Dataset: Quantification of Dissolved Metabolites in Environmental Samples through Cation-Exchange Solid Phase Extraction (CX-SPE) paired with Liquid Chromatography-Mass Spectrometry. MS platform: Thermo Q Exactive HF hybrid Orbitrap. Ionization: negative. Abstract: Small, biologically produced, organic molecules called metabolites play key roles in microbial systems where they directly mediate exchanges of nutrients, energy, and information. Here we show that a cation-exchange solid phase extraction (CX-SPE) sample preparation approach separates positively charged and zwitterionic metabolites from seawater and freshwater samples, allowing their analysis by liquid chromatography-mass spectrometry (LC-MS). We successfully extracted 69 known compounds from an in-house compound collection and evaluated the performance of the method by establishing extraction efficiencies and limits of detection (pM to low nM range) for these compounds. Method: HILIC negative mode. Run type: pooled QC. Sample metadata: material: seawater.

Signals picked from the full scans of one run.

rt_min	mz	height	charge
5.38	115.920	7.7e4	-
5.40	61.951	1.9e5	-
5.40	62.001	1.6e5	-
5.40	61.017	1.6e5	-
5.40	600.153	1.3e5	-
5.40	62.003	1.2e5	-
5.40	100.039	9.3e4	-
5.41	163.062	3.2e5	-
5.41	162.078	1.7e5	-
5.41	61.969	1.4e5	-
5.41	358.055	1.2e5	-
5.41	61.969	1.2e5	-
5.43	63.112	1.1e5	-
5.44	515.175	3.1e5	-
5.44	161.913	2.0e5	-
5.44	227.505	1.7e5	-
5.44	185.154	6.4e4	-
5.46	304.087	2.6e5	-
5.46	231.944	1.8e5	-
5.46	88.003	1.4e5	-
5.47	112.998	1.9e5	-
5.47	339.905	1.5e5	-
5.47	215.997	1.3e5	-
5.49	164.071	1.6e5	-
5.49	122.024	1.3e5	-
5.51	190.002	2.8e5	-
5.51	180.094	2.4e5	-
5.51	99.019	2.2e5	-
5.51	67.029	1.7e5	-
5.51	76.987	1.2e5	-
5.51	141.001	1.1e5	-
5.51	178.081	1.1e5	-
5.51	135.097	1.1e5	-
5.51	134.071	1.0e5	-
5.51	114.019	9.7e4	-
5.51	112.985	9.6e4	-
5.51	225.090	9.5e4	-
5.52	117.055	9.6e4	-
5.54	313.932	1.5e5	-
5.54	61.027	6.1e4	-
